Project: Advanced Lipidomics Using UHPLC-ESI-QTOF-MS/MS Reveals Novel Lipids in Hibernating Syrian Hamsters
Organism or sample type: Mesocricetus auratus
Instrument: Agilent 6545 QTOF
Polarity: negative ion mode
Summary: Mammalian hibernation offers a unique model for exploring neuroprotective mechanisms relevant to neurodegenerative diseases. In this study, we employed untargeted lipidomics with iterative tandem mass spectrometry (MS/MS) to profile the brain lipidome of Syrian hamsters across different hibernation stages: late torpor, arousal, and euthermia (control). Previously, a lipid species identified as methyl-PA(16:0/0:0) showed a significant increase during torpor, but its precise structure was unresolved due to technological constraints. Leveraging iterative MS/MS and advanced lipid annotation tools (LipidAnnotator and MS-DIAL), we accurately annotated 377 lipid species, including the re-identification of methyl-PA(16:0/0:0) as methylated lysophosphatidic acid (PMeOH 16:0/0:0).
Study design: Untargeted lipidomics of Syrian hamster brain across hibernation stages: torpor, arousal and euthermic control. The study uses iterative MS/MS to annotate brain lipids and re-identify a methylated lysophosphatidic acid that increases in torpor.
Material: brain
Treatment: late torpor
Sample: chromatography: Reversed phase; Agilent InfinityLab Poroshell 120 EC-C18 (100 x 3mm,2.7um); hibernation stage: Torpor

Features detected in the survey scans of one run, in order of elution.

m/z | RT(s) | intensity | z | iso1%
168.835 | 396 | 1.2e3 | - | -
803.523 | 397 | 2.5e3 | 1 | 57
843.537 | 397 | 9.4e2 | - | -
468.281 | 399 | 2.0e3 | - | -
874.571 | 399 | 1.5e3 | 1 | 58
736.491 | 399 | 5.5e3 | 1 | 51
818.495 | 399 | 1.5e3 | 1 | 48
453.394 | 400 | 2.7e3 | - | -
836.523 | 400 | 2.0e3 | 1 | 46
793.513 | 401 | 2.3e3 | 1 | 57
808.512 | 401 | 2.1e3 | - | -
814.557 | 401 | 8.9e2 | - | -
709.480 | 401 | 1.7e3 | 1 | 51
158.938 | 401 | 1.2e3 | - | -
168.971 | 403 | 5.2e3 | - | -
814.546 | 403 | 8.5e2 | - | -
786.507 | 404 | 5.9e3 | 1 | 55
869.552 | 404 | 1.8e3 | 1 | 47
439.320 | 404 | 1.3e3 | 1 | 43
169.983 | 404 | 9.6e2 | - | -
868.510 | 405 | 1.5e3 | 1 | 59
809.517 | 406 | 4.8e3 | 1 | 43
282.954 | 406 | 9.0e2 | - | -
824.555 | 407 | 3.7e3 | 1 | 45
760.493 | 407 | 1.4e3 | 1 | 64
228.938 | 408 | 1.7e3 | - | -
174.953 | 409 | 9.1e2 | - | -
403.357 | 409 | 1.6e3 | - | -
1006.009 | 409 | 1.5e3 | - | -
832.560 | 410 | 3.9e3 | 1 | 48
146.966 | 410 | 1.9e3 | - | -
735.495 | 410 | 9.5e2 | - | -
864.574 | 410 | 1.6e3 | 1 | 62
176.949 | 410 | 1.2e3 | - | -
820.515 | 411 | 8.3e2 | - | -
779.522 | 412 | 3.8e3 | 1 | 54
843.528 | 412 | 1.3e3 | 1 | 49
685.480 | 412 | 8.6e2 | 1 | 47
113.023 | 412 | 8.3e2 | - | -
188.960 | 413 | 9.6e2 | - | -
999.538 | 414 | 8.2e2 | - | -
551.011 | 414 | 1.1e3 | - | -
102.974 | 414 | 8.9e2 | - | -
917.536 | 415 | 1.6e3 | 1 | 64
858.575 | 416 | 2.8e3 | 1 | 50
799.011 | 416 | 8.2e2 | - | -
991.552 | 416 | 1.1e3 | 1 | 80
784.512 | 417 | 1.6e3 | - | -
790.538 | 418 | 1.6e3 | - | -
551.017 | 418 | 8.7e2 | - | -
717.008 | 419 | 8.7e2 | - | -
102.965 | 419 | 1.3e3 | - | -
791.542 | 419 | 8.8e2 | 1 | 34
762.507 | 421 | 2.9e3 | 1 | 49
890.563 | 421 | 1.2e3 | - | -
844.546 | 421 | 8.6e2 | 1 | 65
496.438 | 421 | 8.1e2 | - | -
809.510 | 422 | 2.9e3 | - | -
721.502 | 423 | 3.1e3 | 1 | 38
102.974 | 424 | 9.4e2 | - | -
572.471 | 424 | 1.1e3 | - | -
544.449 | 425 | 1.4e3 | 1 | 40
943.551 | 425 | 1.0e3 | - | -
571.468 | 426 | 2.5e3 | - | -
508.472 | 426 | 1.0e3 | 1 | 52
188.959 | 426 | 8.7e2 | - | -
996.010 | 427 | 5.0e3 | - | -
812.524 | 427 | 1.6e3 | 1 | 43
797.532 | 427 | 1.2e3 | - | -
814.558 | 427 | 1.3e3 | 1 | 46
395.313 | 429 | 2.9e3 | 1 | 31
926.588 | 429 | 1.6e3 | 1 | 35
997.013 | 429 | 1.4e3 | - | -
393.317 | 429 | 1.0e3 | - | -
1007.589 | 429 | 1.3e3 | 1 | 61
843.583 | 430 | 5.3e3 | 1 | 45
467.409 | 430 | 2.5e3 | 1 | 39
993.537 | 430 | 1.7e3 | 1 | 49
495.441 | 430 | 8.7e2 | - | -
1075.540 | 430 | 8.3e2 | 1 | 66
1213.562 | 430 | 1.3e3 | 1 | 65
1071.535 | 430 | 1.0e3 | 1 | 67
403.263 | 430 | 1.0e3 | 1 | 35
1049.554 | 431 | 6.4e3 | 1 | 56
925.586 | 431 | 2.8e3 | - | -
1131.557 | 431 | 2.7e3 | 1 | 62
787.574 | 431 | 9.6e2 | 1 | 53
653.498 | 431 | 9.3e2 | - | -
829.520 | 432 | 3.3e3 | 1 | 53
911.523 | 432 | 1.8e3 | 1 | 47
294.179 | 432 | 9.6e2 | - | -
810.527 | 433 | 3.0e3 | - | -
859.515 | 433 | 3.0e3 | 1 | 44
847.442 | 433 | 1.1e3 | 1 | 76
580.395 | 434 | 4.0e3 | 1 | 49
976.466 | 434 | 1.1e3 | 1 | 51
383.174 | 434 | 9.5e2 | - | -
279.181 | 434 | 8.6e2 | - | -
507.354 | 434 | 4.9e3 | - | -
933.548 | 434 | 3.5e3 | 1 | 47
659.466 | 434 | 3.3e3 | 1 | 51
119.924 | 434 | 3.1e3 | - | -
419.301 | 434 | 1.8e3 | - | -
811.532 | 434 | 1.7e3 | - | -
1044.457 | 434 | 1.6e3 | 1 | 58
884.590 | 434 | 1.2e3 | - | -
872.484 | 434 | 1.1e3 | 1 | 51
126.058 | 434 | 1.0e3 | - | -
932.550 | 434 | 9.8e2 | - | -
394.376 | 434 | 8.1e2 | - | -
498.358 | 435 | 4.2e3 | - | -
124.966 | 435 | 4.0e3 | - | -
319.230 | 435 | 3.6e3 | 1 | 21
293.175 | 435 | 3.6e3 | - | -
1103.522 | 435 | 3.3e3 | 1 | 39
774.514 | 435 | 3.2e3 | - | -
297.152 | 435 | 3.1e3 | 1 | 24
1184.521 | 435 | 2.9e3 | 1 | 69
265.147 | 435 | 2.5e3 | 1 | 17
818.533 | 435 | 2.5e3 | 1 | 61
849.527 | 435 | 1.8e3 | 1 | 57
954.488 | 435 | 1.7e3 | - | -
795.516 | 435 | 1.5e3 | - | -
879.495 | 435 | 1.0e3 | - | -
120.923 | 435 | 1.0e3 | - | -
786.571 | 435 | 9.2e2 | - | -
485.271 | 435 | 8.2e2 | - | -
764.544 | 435 | 6.4e3 | 1 | 45
152.992 | 435 | 6.3e3 | - | -
123.968 | 435 | 6.0e3 | - | -
151.995 | 435 | 3.7e3 | - | -
127.054 | 435 | 3.1e3 | - | -
497.359 | 435 | 2.0e3 | - | -
452.355 | 435 | 1.9e3 | - | -
1266.523 | 435 | 1.3e3 | - | -
1126.460 | 435 | 1.1e3 | 1 | 59
777.545 | 435 | 1.1e3 | - | -
533.360 | 435 | 1.0e3 | 1 | 44
710.286 | 435 | 9.7e2 | - | -
1208.463 | 435 | 9.6e2 | 1 | 74
489.375 | 435 | 8.8e2 | - | -
928.550 | 435 | 8.4e2 | 1 | 54
738.510 | 435 | 8.0e2 | - | -
826.582 | 436 | 3.2e3 | 1 | 44
803.562 | 436 | 2.6e3 | 1 | 66
846.547 | 436 | 1.5e3 | - | -
806.575 | 436 | 1.5e3 | 1 | 68
309.172 | 436 | 1.4e3 | - | -
941.517 | 436 | 1.3e3 | - | -
778.542 | 436 | 1.0e3 | 1 | 53
825.580 | 436 | 8.5e2 | - | -
537.343 | 436 | 8.1e2 | - | -
1102.518 | 436 | 5.6e3 | - | -
466.309 | 436 | 4.1e3 | - | -
292.203 | 436 | 1.9e3 | - | -
172.998 | 436 | 9.6e2 | - | -
1226.508 | 436 | 9.5e2 | - | -
955.490 | 436 | 9.3e2 | - | -
800.589 | 436 | 9.1e2 | 1 | 49
740.567 | 437 | 2.9e3 | 1 | 55
523.330 | 437 | 2.2e3 | 1 | 33
508.356 | 437 | 1.9e3 | 1 | 48
896.502 | 437 | 1.4e3 | 1 | 61
792.289 | 437 | 8.7e2 | - | -
782.494 | 437 | 6.9e3 | 1 | 47
864.498 | 437 | 3.5e3 | 1 | 57
393.373 | 437 | 2.2e3 | - | -
521.367 | 437 | 1.5e3 | - | -
847.549 | 437 | 1.4e3 | 1 | 48
650.265 | 437 | 9.9e2 | 1 | 38
134.894 | 437 | 8.8e2 | - | -
1267.527 | 437 | 8.5e2 | - | -
911.563 | 438 | 2.2e3 | 1 | 56
878.492 | 438 | 1.7e3 | - | -
732.268 | 438 | 1.3e3 | 1 | 39
892.487 | 438 | 1.2e3 | - | -
1028.503 | 438 | 9.6e2 | 1 | 65
978.503 | 438 | 9.0e2 | - | -
960.494 | 438 | 1.1e3 | - | -
919.505 | 438 | 1.1e3 | 1 | 51
914.468 | 438 | 1.0e3 | 1 | 60
946.501 | 439 | 1.7e3 | 1 | 60
699.478 | 439 | 9.2e2 | 1 | 48
832.548 | 439 | 3.4e3 | 1 | 48
568.262 | 439 | 1.1e3 | - | -
496.362 | 439 | 9.8e2 | - | -
628.283 | 439 | 8.6e2 | - | -
964.508 | 440 | 1.9e3 | 1 | 53
784.572 | 440 | 8.9e2 | 1 | 52
511.349 | 441 | 3.7e3 | - | -
460.329 | 441 | 1.9e3 | 1 | 23
942.523 | 441 | 1.2e3 | - | -
1046.511 | 441 | 8.3e2 | 1 | 52
622.487 | 442 | 2.3e3 | - | -
922.522 | 442 | 1.3e3 | 1 | 62
598.487 | 442 | 2.4e3 | 1 | 28
151.005 | 442 | 1.4e3 | - | -
221.049 | 442 | 1.2e3 | - | -
621.506 | 442 | 1.2e3 | - | -
243.054 | 442 | 8.9e2 | - | -
150.009 | 443 | 1.7e3 | - | -
840.532 | 443 | 8.5e2 | 1 | 67
648.481 | 443 | 3.6e3 | 1 | 41
570.465 | 443 | 2.9e3 | - | -
758.577 | 443 | 2.4e3 | 1 | 52
1110.583 | 443 | 2.2e3 | 1 | 67
890.571 | 443 | 1.8e3 | - | -
623.489 | 443 | 1.0e3 | - | -
534.488 | 444 | 6.6e3 | 1 | 39
1042.241 | 444 | 3.5e3 | 1 | 93
1015.222 | 444 | 2.2e3 | 1 | 83
597.484 | 444 | 6.5e3 | - | -
1028.581 | 444 | 5.5e3 | 1 | 57
905.453 | 444 | 1.2e3 | 1 | 55
572.464 | 444 | 1.2e3 | 1 | 35
1192.586 | 444 | 1.0e3 | 1 | 65
816.461 | 444 | 8.8e2 | - | -
801.468 | 444 | 8.7e2 | 1 | 66
620.504 | 445 | 2.9e3 | - | -
571.468 | 445 | 1.1e3 | - | -
1572.897 | 445 | 1.1e3 | 1 | 89
855.535 | 445 | 9.8e2 | - | -
771.517 | 446 | 1.1e3 | 1 | 35
860.543 | 446 | 1.9e3 | - | -
770.514 | 447 | 2.1e3 | - | -
668.523 | 448 | 1.3e3 | 1 | 48
821.532 | 449 | 2.3e3 | - | -
869.598 | 449 | 1.9e3 | 1 | 57
879.535 | 449 | 1.4e3 | 1 | 62
744.495 | 449 | 1.1e3 | 1 | 48
961.537 | 449 | 8.3e2 | 1 | 70
1175.774 | 450 | 1.2e3 | 1 | 64
894.539 | 450 | 1.0e3 | 1 | 44
898.556 | 450 | 1.0e3 | 1 | 46
848.509 | 450 | 8.5e2 | - | -
954.565 | 450 | 5.5e3 | 1 | 46
794.535 | 450 | 1.7e3 | 1 | 57
822.536 | 450 | 1.2e3 | - | -
951.601 | 450 | 9.8e2 | 1 | 49
1118.571 | 450 | 8.7e2 | 1 | 57
890.513 | 451 | 4.8e3 | 1 | 52
1036.568 | 451 | 2.2e3 | - | -
789.601 | 451 | 1.3e3 | - | -
831.437 | 451 | 9.3e2 | 1 | 61
1054.518 | 451 | 8.8e2 | 1 | 64
111.004 | 451 | 2.9e3 | - | -
972.516 | 451 | 2.2e3 | 1 | 51
816.554 | 451 | 1.8e3 | - | -
916.510 | 451 | 8.3e2 | 1 | 52
800.541 | 452 | 8.3e2 | - | -
1037.571 | 452 | 1.2e3 | - | -
892.596 | 453 | 1.9e3 | - | -
1054.595 | 454 | 1.1e3 | - | -
966.507 | 454 | 9.4e2 | - | -
719.501 | 455 | 1.1e3 | - | -
920.540 | 455 | 2.5e3 | 1 | 60
784.549 | 455 | 1.5e3 | - | -
1002.543 | 455 | 8.8e2 | 1 | 75
501.415 | 456 | 2.8e3 | 1 | 32
972.593 | 456 | 2.5e3 | 1 | 68
110.007 | 456 | 1.5e3 | - | -
823.548 | 456 | 1.5e3 | 1 | 53
698.286 | 456 | 9.3e2 | 1 | 39
872.509 | 456 | 8.7e2 | - | -
1548.003 | 456 | 1.5e3 | 1 | 82
820.465 | 456 | 1.2e3 | 1 | 43
271.227 | 456 | 1.1e3 | - | -
870.505 | 457 | 3.0e3 | - | -
1090.518 | 457 | 1.8e3 | 1 | 70
1526.021 | 457 | 1.3e3 | 1 | 84
808.545 | 457 | 4.7e3 | 1 | 49
1008.516 | 457 | 3.4e3 | 1 | 61
847.490 | 457 | 1.9e3 | 1 | 44
638.265 | 457 | 1.4e3 | 1 | 31
556.262 | 457 | 1.3e3 | 1 | 25
860.485 | 457 | 1.1e3 | 1 | 73
495.421 | 457 | 9.7e2 | - | -
908.467 | 457 | 8.7e2 | 1 | 61
884.502 | 458 | 1.0e3 | 1 | 65
213.185 | 458 | 8.1e2 | - | -
616.283 | 459 | 1.1e3 | - | -
852.575 | 459 | 4.5e3 | 1 | 26
832.509 | 459 | 3.1e3 | - | -
866.492 | 459 | 1.1e3 | - | -
914.512 | 460 | 1.4e3 | 1 | 59
933.577 | 460 | 8.5e2 | - | -
1544.068 | 461 | 8.3e2 | 1 | 70
882.459 | 461 | 8.2e2 | - | -
810.586 | 462 | 2.0e3 | 1 | 43
932.574 | 462 | 1.4e3 | - | -
983.018 | 462 | 2.0e3 | - | -
760.546 | 462 | 1.6e3 | 1 | 62
833.513 | 462 | 1.6e3 | - | -
724.572 | 462 | 1.2e3 | - | -
626.535 | 462 | 1.2e3 | 1 | 55
944.559 | 462 | 1.1e3 | 1 | 54
1004.581 | 463 | 6.9e3 | 1 | 59
784.593 | 463 | 4.1e3 | 1 | 54
777.468 | 463 | 1.2e3 | - | -
867.575 | 463 | 1.2e3 | 1 | 42
1086.583 | 463 | 3.1e3 | 1 | 54
689.495 | 464 | 1.8e3 | 1 | 31
661.480 | 464 | 3.3e3 | 1 | 40
1168.586 | 464 | 1.1e3 | - | -
127.076 | 464 | 9.5e2 | - | -
620.525 | 465 | 5.3e3 | 1 | 48
958.588 | 465 | 1.1e3 | 1 | 60
898.531 | 465 | 1.0e3 | 1 | 52
881.453 | 465 | 1.3e3 | - | -
996.516 | 465 | 8.9e2 | - | -
623.500 | 465 | 8.3e2 | - | -
746.512 | 466 | 4.0e3 | 1 | 54
145.050 | 467 | 8.1e2 | - | -
614.535 | 467 | 1.2e3 | - | -
213.058 | 468 | 1.6e3 | - | -
763.596 | 468 | 1.1e3 | - | -
339.325 | 468 | 1.9e3 | - | -
1116.534 | 468 | 1.2e3 | 1 | 81
892.510 | 468 | 8.0e2 | - | -
952.529 | 469 | 5.5e3 | 1 | 55
1034.531 | 469 | 2.6e3 | 1 | 50
910.517 | 469 | 9.4e2 | 1 | 59
582.278 | 469 | 8.4e2 | - | -
896.520 | 469 | 1.7e3 | 1 | 50
664.281 | 469 | 1.2e3 | - | -
887.563 | 469 | 1.0e3 | - | -
338.244 | 470 | 2.8e3 | - | -
873.509 | 470 | 1.3e3 | - | -
131.034 | 470 | 1.2e3 | - | -
954.535 | 471 | 1.0e3 | - | -
1031.599 | 474 | 1.1e3 | 1 | 38
948.593 | 474 | 4.1e3 | 1 | 71
382.376 | 474 | 2.8e3 | - | -
872.560 | 474 | 8.1e2 | - | -
814.538 | 475 | 2.1e3 | 1 | 57
582.509 | 475 | 2.5e3 | 1 | 41
1030.596 | 475 | 1.9e3 | - | -
802.539 | 475 | 9.7e2 | 1 | 56
920.557 | 475 | 9.2e2 | - | -
1112.599 | 475 | 9.0e2 | - | -
819.545 | 475 | 9.0e2 | - | -
753.467 | 476 | 8.0e2 | - | -
902.513 | 476 | 7.4e3 | 1 | 58
981.584 | 476 | 2.2e3 | 1 | 43
846.505 | 476 | 1.9e3 | 1 | 48
823.493 | 476 | 1.5e3 | 1 | 45
796.467 | 476 | 1.1e3 | - | -
857.452 | 476 | 8.2e2 | - | -
836.484 | 477 | 9.3e2 | - | -
884.466 | 477 | 9.1e2 | 1 | 45
858.460 | 477 | 8.9e2 | 1 | 57
792.549 | 477 | 8.9e2 | 1 | 64
1062.583 | 477 | 1.7e3 | - | -
638.265 | 477 | 1.3e3 | 1 | 43
780.554 | 477 | 1.3e3 | 1 | 43
984.516 | 478 | 3.0e3 | 1 | 59
1066.518 | 478 | 1.8e3 | 1 | 51
807.553 | 478 | 2.2e3 | 1 | 64
689.501 | 478 | 1.9e3 | 1 | 31
716.514 | 478 | 1.1e3 | - | -
804.553 | 478 | 9.8e2 | - | -
1144.586 | 478 | 9.2e2 | 1 | 57
698.286 | 478 | 8.1e2 | - | -
878.513 | 479 | 1.2e3 | - | -
928.507 | 479 | 1.0e3 | - | -
1063.586 | 479 | 1.0e3 | - | -
760.593 | 480 | 8.5e2 | 1 | 62
878.590 | 480 | 1.6e3 | 1 | 41
775.598 | 481 | 1.5e3 | - | -
916.580 | 481 | 1.1e3 | 1 | 82
668.517 | 481 | 8.2e2 | - | -
876.586 | 482 | 6.3e3 | 1 | 54
521.274 | 483 | 1.7e3 | - | -
225.160 | 484 | 4.0e3 | - | -
156.942 | 484 | 1.1e3 | - | -
942.589 | 485 | 1.0e3 | 1 | 53
702.543 | 485 | 8.2e2 | - | -
778.559 | 486 | 3.4e3 | 1 | 44
468.281 | 487 | 3.0e3 | - | -
180.939 | 487 | 8.9e2 | - | -
137.024 | 488 | 8.5e2 | - | -
1036.525 | 488 | 8.4e2 | - | -
667.514 | 488 | 1.4e3 | - | -
167.975 | 488 | 1.4e3 | - | -
868.507 | 488 | 9.5e2 | 1 | 52
910.482 | 488 | 8.9e2 | - | -
843.593 | 489 | 3.1e3 | - | -
664.281 | 489 | 1.9e3 | 1 | 34
872.521 | 489 | 2.5e3 | 1 | 44
1010.531 | 490 | 3.8e3 | 1 | 58
924.593 | 490 | 1.7e3 | 1 | 60
822.489 | 490 | 1.5e3 | - | -
1093.537 | 490 | 1.3e3 | 1 | 41
828.288 | 490 | 1.0e3 | - | -
862.501 | 490 | 9.3e2 | 1 | 74
842.590 | 490 | 6.3e3 | - | -
757.538 | 490 | 2.9e3 | - | -
849.508 | 490 | 1.9e3 | 1 | 33
101.966 | 490 | 1.9e3 | - | -
713.511 | 490 | 1.6e3 | - | -
